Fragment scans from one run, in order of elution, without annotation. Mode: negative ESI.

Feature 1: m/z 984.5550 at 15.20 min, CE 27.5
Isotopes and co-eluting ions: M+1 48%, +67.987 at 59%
Product m/z	Intensity (%)
91.973	29
91.978	13
112.988	32
129.978	23
245.229	13
303.234	100
357.911	14
494.356	14
780.592	28
949.873	15

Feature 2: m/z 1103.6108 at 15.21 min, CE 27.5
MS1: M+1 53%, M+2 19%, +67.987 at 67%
Product m/z	Intensity (%)
91.974	27
112.987	100
162.032	5
180.974	14
221.156	26
236.107	43
237.110	11
248.961	12
272.951	5
293.177	11
515.828	6
720.969	5
1053.033	6

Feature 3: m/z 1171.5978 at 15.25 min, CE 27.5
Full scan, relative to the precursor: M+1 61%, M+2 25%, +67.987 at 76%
Product m/z	Intensity (%)
91.972	35
91.979	33
112.987	100
172.875	10
180.974	22
193.792	11
210.870	9
248.961	16
258.752	9
581.096	12

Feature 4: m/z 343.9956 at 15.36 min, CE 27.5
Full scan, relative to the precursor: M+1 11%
Product m/z	Intensity (%)
60.918	26
91.975	47
226.977	35
257.067	27
300.005	100
343.996	57

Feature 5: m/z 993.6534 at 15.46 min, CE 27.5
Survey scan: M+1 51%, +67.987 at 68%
Product m/z	Intensity (%)
91.977	15
111.151	4
112.987	100
180.975	5
332.336	4
346.675	4
512.730	5
663.537	5
716.142	4
797.651	21
859.645	5

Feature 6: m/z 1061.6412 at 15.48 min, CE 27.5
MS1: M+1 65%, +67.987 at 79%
Product m/z	Intensity (%)
79.946	4
91.973	21
91.980	8
112.987	100
180.975	9
457.721	5
475.544	5

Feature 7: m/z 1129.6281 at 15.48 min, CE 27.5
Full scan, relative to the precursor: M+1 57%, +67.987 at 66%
Product m/z	Intensity (%)
91.973	15
112.987	100
146.082	6
180.974	18
205.000	6
248.961	11
356.131	7
387.309	8
659.388	6

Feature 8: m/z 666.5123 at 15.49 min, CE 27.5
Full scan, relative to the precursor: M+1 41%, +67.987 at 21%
Product m/z	Intensity (%)
78.960	14
91.974	18
149.944	9
152.997	56
241.218	100
288.293	28
350.924	9
377.212	19
527.278	10
664.008	12

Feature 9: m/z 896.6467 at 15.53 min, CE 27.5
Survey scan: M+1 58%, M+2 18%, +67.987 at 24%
Product m/z	Intensity (%)
91.974	100
112.988	80
116.137	28
171.177	25
865.997	32

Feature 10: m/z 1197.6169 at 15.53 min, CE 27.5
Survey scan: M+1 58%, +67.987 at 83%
Product m/z	Intensity (%)
91.972	26
91.978	33
112.980	15
112.987	100
116.869	9
180.975	17
248.962	23
301.091	9
370.793	11
500.604	11
625.683	10
649.809	10
757.750	10

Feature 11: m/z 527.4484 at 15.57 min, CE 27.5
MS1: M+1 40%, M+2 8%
Product m/z	Intensity (%)
58.608	5
527.447	100

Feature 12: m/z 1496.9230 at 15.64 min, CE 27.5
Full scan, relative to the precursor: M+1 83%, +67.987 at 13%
Product m/z	Intensity (%)
158.047	26
262.095	17
306.083	100
492.657	17
750.824	20
1189.822	24
1250.590	22
1496.905	89

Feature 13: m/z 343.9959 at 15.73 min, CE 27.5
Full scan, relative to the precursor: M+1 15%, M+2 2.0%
Product m/z	Intensity (%)
54.001	16
91.975	100
188.026	24
227.034	20
300.005	60
343.996	35

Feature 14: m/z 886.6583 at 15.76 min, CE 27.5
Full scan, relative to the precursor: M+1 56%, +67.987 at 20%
Product m/z	Intensity (%)
89.112	7
91.973	33
279.233	100
339.327	29
821.651	9

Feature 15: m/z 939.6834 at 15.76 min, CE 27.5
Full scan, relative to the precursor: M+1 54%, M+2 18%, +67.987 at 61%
Product m/z	Intensity (%)
91.976	54
112.987	100
131.166	12
134.057	10
415.152	12
606.150	14
679.155	14

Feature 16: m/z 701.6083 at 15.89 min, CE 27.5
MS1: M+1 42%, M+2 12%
Product m/z	Intensity (%)
61.988	100
91.972	49
91.978	58
511.561	28

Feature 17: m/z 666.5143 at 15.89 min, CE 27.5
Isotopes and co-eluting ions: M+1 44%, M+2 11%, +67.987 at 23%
Product m/z	Intensity (%)
78.959	22
91.977	38
96.033	10
144.075	11
152.997	30
241.218	100
288.292	47
331.673	12
377.210	20
434.901	13
469.034	12
540.031	14
589.838	15

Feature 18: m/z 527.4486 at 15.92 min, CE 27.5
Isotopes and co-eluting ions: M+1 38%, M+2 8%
Product m/z	Intensity (%)
68.926	3
91.972	5
91.977	10
263.283	4
273.330	5
409.295	4
486.411	5
527.448	100

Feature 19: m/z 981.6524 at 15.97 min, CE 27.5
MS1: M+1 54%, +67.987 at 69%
Product m/z	Intensity (%)
91.975	8
112.987	100
180.974	5
785.652	16

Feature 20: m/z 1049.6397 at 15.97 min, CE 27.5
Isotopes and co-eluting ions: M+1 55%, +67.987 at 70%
Product m/z	Intensity (%)
91.975	12
112.987	100
180.974	11

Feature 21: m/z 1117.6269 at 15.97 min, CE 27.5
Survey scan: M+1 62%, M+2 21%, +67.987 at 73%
Product m/z	Intensity (%)
91.974	11
112.987	100
180.975	12
248.961	13
805.117	3
956.732	3

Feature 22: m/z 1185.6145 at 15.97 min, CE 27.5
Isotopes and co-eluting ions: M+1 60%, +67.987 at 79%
Product m/z	Intensity (%)
91.976	31
112.987	100
180.974	20
248.960	25
356.424	5
463.455	5
660.241	5

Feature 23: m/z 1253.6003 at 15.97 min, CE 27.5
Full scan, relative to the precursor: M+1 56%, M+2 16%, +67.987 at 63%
Product m/z	Intensity (%)
91.975	28
112.987	100
180.974	31
229.243	6
248.961	49
419.883	6

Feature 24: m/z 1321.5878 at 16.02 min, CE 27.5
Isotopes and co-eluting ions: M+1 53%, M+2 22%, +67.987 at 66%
Product m/z	Intensity (%)
91.976	48
102.996	10
112.987	100
180.975	30
248.960	70
552.553	14
869.021	13
934.700	12

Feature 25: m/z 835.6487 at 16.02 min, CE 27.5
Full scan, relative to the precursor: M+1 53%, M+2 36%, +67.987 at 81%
Product m/z	Intensity (%)
78.959	15
91.975	57
168.045	25
193.094	12
785.659	100
832.552	14

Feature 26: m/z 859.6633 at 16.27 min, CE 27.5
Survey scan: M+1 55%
Product m/z	Intensity (%)
61.988	100
91.973	9
160.159	6
168.044	11
247.972	6
392.200	6
522.138	6
668.914	7
799.666	15

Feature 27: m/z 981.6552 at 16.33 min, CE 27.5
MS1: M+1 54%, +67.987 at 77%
Product m/z	Intensity (%)
91.972	25
91.978	33
112.987	100
197.945	12
364.854	13
408.836	13
742.961	14
818.392	14

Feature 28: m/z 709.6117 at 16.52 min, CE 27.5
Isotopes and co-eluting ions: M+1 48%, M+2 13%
Product m/z	Intensity (%)
61.050	5
61.988	100
75.974	5
91.974	28
177.163	6
211.021	6
380.872	7
583.592	6
641.950	7
648.324	6

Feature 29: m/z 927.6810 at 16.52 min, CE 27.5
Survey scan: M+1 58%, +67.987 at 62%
Product m/z	Intensity (%)
91.977	44
112.987	100
128.049	10
140.121	10
213.855	12
242.190	10
619.157	11
799.675	12

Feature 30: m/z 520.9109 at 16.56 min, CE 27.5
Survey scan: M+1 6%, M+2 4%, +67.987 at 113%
Product m/z	Intensity (%)
55.855	27
62.115	28
63.900	28
67.601	30
73.789	26
91.973	100
138.683	28
153.212	28
167.733	37
319.624	32

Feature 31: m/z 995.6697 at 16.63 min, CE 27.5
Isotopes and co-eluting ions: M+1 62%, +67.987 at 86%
Product m/z	Intensity (%)
91.972	16
91.978	13
112.118	6
112.987	100
180.998	7
219.780	7
472.867	8
753.595	7
937.421	7

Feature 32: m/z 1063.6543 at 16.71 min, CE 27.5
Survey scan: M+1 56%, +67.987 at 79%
Product m/z	Intensity (%)
91.978	4
112.987	100
180.974	6
799.672	5

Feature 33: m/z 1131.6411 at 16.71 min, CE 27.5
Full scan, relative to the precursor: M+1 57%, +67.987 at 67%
Product m/z	Intensity (%)
91.974	11
91.980	4
112.987	100
180.974	19
248.961	14

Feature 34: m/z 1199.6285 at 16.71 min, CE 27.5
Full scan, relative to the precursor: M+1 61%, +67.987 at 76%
Product m/z	Intensity (%)
91.973	10
91.979	4
112.987	100
156.094	3
180.974	20
248.961	23
610.079	4
920.498	3
1047.259	4

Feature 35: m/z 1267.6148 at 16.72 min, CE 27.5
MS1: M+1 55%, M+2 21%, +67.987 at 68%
Product m/z	Intensity (%)
91.960	5
91.972	12
91.978	9
105.980	5
112.987	100
180.974	24
248.961	34
316.946	9
328.398	6
399.658	5
437.087	6
471.143	5
480.494	5
509.152	6
516.477	6
933.895	6

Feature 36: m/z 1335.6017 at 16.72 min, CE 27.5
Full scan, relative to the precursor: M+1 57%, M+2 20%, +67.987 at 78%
Product m/z	Intensity (%)
112.987	100
180.974	32
228.840	14
248.962	65
564.854	12
703.394	14
777.188	13
1148.529	13

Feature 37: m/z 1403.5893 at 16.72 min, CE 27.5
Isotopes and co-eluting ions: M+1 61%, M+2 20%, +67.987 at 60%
Product m/z	Intensity (%)
108.956	17
112.987	100
130.133	16
156.817	19
180.973	33
248.961	83
316.948	28
628.307	19
674.580	18
1032.477	24
1377.554	21

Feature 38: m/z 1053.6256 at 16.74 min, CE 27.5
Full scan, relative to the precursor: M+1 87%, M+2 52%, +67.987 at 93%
Product m/z	Intensity (%)
91.976	78
91.981	14
102.062	14
102.958	100
112.987	22
657.934	17

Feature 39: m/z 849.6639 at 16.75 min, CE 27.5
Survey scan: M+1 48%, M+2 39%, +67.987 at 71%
Product m/z	Intensity (%)
91.973	24
121.155	8
160.174	8
168.044	39
425.042	8
539.551	9
546.047	8
799.671	100

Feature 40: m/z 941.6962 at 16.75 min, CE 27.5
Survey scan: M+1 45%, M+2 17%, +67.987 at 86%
Product m/z	Intensity (%)
83.916	16
91.973	57
91.979	20
127.003	100
197.059	16
308.001	15
378.383	15
419.304	17
640.887	16
683.097	18
799.673	25

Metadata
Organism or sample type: Mus musculus
MS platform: Thermo Q Exactive Orbitrap
Medium: control diet
Treatment: dimethyl fumarate
Material: blood plasma
Sample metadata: sample source: Plasma; diet: ctrl; chromatography: Reversed phase; Thermo Acclaim C30 (150 x 2.1mm,3um)
Data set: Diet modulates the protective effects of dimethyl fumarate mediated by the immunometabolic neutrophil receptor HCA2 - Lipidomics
